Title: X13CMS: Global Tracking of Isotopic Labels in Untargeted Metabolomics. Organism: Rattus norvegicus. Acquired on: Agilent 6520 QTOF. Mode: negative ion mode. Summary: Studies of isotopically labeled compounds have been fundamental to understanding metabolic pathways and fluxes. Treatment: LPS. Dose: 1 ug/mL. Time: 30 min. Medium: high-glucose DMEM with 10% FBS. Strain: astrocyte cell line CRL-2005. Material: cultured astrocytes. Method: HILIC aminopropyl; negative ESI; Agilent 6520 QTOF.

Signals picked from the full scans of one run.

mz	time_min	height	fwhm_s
214.041	21.81	3.8e3	8
614.516	21.81	2.7e3	4
342.731	21.83	8.6e3	26
476.619	21.83	8.5e3	26
532.580	21.83	6.2e3	17
340.735	21.83	4.4e3	27
840.346	21.83	4.1e3	13
346.725	21.83	3.8e3	27
654.485	21.83	2.8e3	9
588.542	21.83	2.4e3	10
538.571	21.84	4.0e3	22
846.339	21.84	3.5e3	19
862.313	21.84	3.4e3	23
472.624	21.84	2.7e3	23
636.506	21.84	2.4e3	4
534.577	21.86	8.6e3	21
478.616	21.86	7.3e3	22
860.314	21.86	4.2e3	20
666.469	21.86	3.6e3	21
670.463	21.86	3.1e3	15
598.523	21.86	2.7e3	7
724.425	21.86	2.4e3	27
416.663	21.87	6.9e3	37
856.319	21.87	3.7e3	20
614.503	21.87	2.6e3	13
474.621	21.89	7.5e3	28
608.510	21.89	7.5e3	27
610.505	21.89	7.3e3	27
288.767	21.89	7.1e3	40
606.512	21.89	5.0e3	26
858.316	21.89	4.5e3	20
414.667	21.89	3.3e3	32
140.976	21.89	3.2e3	5
420.657	21.90	4.7e3	35
874.290	21.90	4.3e3	27
480.612	21.90	3.0e3	29
740.400	21.90	2.3e3	30
612.502	21.92	4.6e3	35
876.287	21.92	4.5e3	24
872.294	21.92	3.1e3	24
630.478	21.92	2.4e3	41
680.458	21.92	2.3e3	9
552.548	21.94	6.7e3	34
548.553	21.94	5.5e3	33
554.545	21.94	4.1e3	36
550.551	21.95	7.8e3	32
228.812	21.95	5.4e3	63
686.436	21.95	3.4e3	30
418.660	21.97	6.7e3	39
223.030	21.97	4.0e3	20
742.397	21.97	3.2e3	22
524.545	21.97	2.4e3	5
224.818	21.98	7.9e3	65
638.474	21.98	3.7e3	8
682.443	21.98	3.6e3	29
878.287	21.98	3.1e3	28
488.598	21.98	2.7e3	40
226.815	22.00	1.1e4	67
490.595	22.00	6.9e3	49
684.439	22.00	4.0e3	32
626.480	22.01	6.9e3	38
362.699	22.01	3.3e3	61
492.592	22.03	8.2e3	46
434.634	22.03	7.7e3	58
358.705	22.03	7.6e3	63
360.702	22.05	6.8e3	61
189.033	22.05	2.7e3	28
624.483	22.06	6.7e3	39
432.637	22.06	6.5e3	59
622.486	22.06	4.4e3	45
496.587	22.06	3.2e3	47
436.631	22.08	4.8e3	57
214.038	22.08	3.9e3	21
356.708	22.08	3.7e3	61
133.012	22.08	2.3e3	23
696.428	22.08	2.3e3	8
906.238	22.09	3.5e3	54
430.640	22.09	3.0e3	56
646.453	22.09	2.6e3	53
704.411	22.09	2.3e3	33
494.589	22.11	6.1e3	49
628.477	22.11	4.3e3	48
890.263	22.11	4.0e3	32
892.260	22.11	3.9e3	35
702.412	22.11	3.2e3	41
894.261	22.11	3.0e3	37
758.371	22.11	2.5e3	41
508.566	22.12	8.2e3	57
680.442	22.12	2.3e3	24
760.367	22.12	2.2e3	33
190.037	22.14	6.7e3	68
570.521	22.14	4.0e3	56
700.414	22.14	3.9e3	45
698.418	22.14	3.8e3	50
888.271	22.14	2.8e3	39
506.569	22.16	6.5e3	56
640.457	22.16	6.3e3	53
910.237	22.17	2.9e3	51
642.454	22.19	6.5e3	56
568.522	22.19	6.4e3	57
134.942	22.19	6.0e3	55
167.988	22.19	2.4e3	32
638.461	22.20	4.1e3	48
714.393	22.20	3.1e3	45
564.528	22.22	5.3e3	56
504.573	22.22	2.5e3	51
510.563	22.23	6.4e3	55
672.418	22.23	2.5e3	10
566.525	22.25	7.5e3	59
654.437	22.25	3.3e3	42
730.381	22.26	2.3e3	15
908.235	22.28	3.5e3	51
662.429	22.28	2.6e3	45
774.345	22.28	2.5e3	48
584.496	22.30	6.7e3	52
644.452	22.30	4.9e3	54
716.389	22.30	3.8e3	48
512.561	22.30	3.6e3	52
304.741	22.31	6.4e3	59
904.245	22.31	2.4e3	34
922.213	22.33	3.0e3	49
926.209	22.33	2.7e3	45
155.063	22.34	7.3e3	64
170.854	22.34	5.5e3	59
378.673	22.36	3.6e3	51
940.183	22.36	2.7e3	39
200.014	22.37	4.0e3	66
376.676	22.39	6.9e3	53
448.611	22.39	6.6e3	50
242.788	22.42	9.5e3	55
374.679	22.42	6.9e3	55
582.499	22.42	6.8e3	52
732.366	22.44	2.6e3	42
454.603	22.44	2.5e3	31
588.495	22.44	2.2e3	38
244.785	22.45	5.3e3	52
580.503	22.45	4.6e3	51
924.211	22.45	3.0e3	46
658.429	22.48	5.5e3	50
372.681	22.48	3.4e3	52
452.605	22.50	5.4e3	48
785.238	22.50	4.2e3	47
674.404	22.50	3.5e3	39
718.389	22.50	2.9e3	52
596.481	22.51	3.8e3	40
130.086	22.51	3.2e3	44
87.972	22.53	3.9e3	64
730.369	22.53	2.8e3	30
734.363	22.53	2.4e3	37
520.549	22.53	2.3e3	33
524.540	22.55	7.6e3	47
656.433	22.55	5.4e3	49
142.972	22.55	4.9e3	61
468.579	22.55	4.1e3	37
542.513	22.55	4.0e3	38
192.034	22.55	2.9e3	57
408.624	22.55	2.8e3	34
320.715	22.56	5.9e3	47
600.470	22.56	5.3e3	43
660.427	22.56	4.5e3	44
586.495	22.59	4.1e3	48
676.402	22.59	2.9e3	32
670.414	22.59	2.7e3	23
466.582	22.61	6.0e3	38
390.653	22.61	5.5e3	41
260.760	22.61	5.1e3	36
602.469	22.61	3.7e3	40
446.614	22.61	2.8e3	48
319.238	22.61	2.5e3	156
450.608	22.62	7.9e3	51
598.475	22.62	5.3e3	42
72.943	22.62	3.9e3	72
528.536	22.62	3.2e3	45
70.946	22.62	2.5e3	70
480.564	22.62	2.3e3	17
314.723	22.64	9.7e3	49
783.238	22.64	9.6e3	52
464.585	22.64	5.3e3	38
538.523	22.64	3.5e3	30
394.647	22.64	3.2e3	41
482.556	22.64	2.8e3	22
406.628	22.64	2.6e3	34
336.689	22.66	3.2e3	33
89.969	22.66	2.8e3	66
332.694	22.67	8.0e3	34
214.045	22.67	7.4e3	41
522.544	22.67	5.7e3	47
291.207	22.67	2.8e3	221
186.827	22.69	6.1e3	44
540.517	22.69	5.0e3	36
330.697	22.69	4.3e3	35
672.409	22.69	3.5e3	36
616.448	22.69	2.8e3	30
240.791	22.70	6.8e3	51
334.692	22.70	6.2e3	37
526.538	22.70	6.0e3	47
392.650	22.70	5.3e3	45
256.765	22.70	5.1e3	38
388.656	22.70	2.6e3	41
258.762	22.72	7.7e3	39
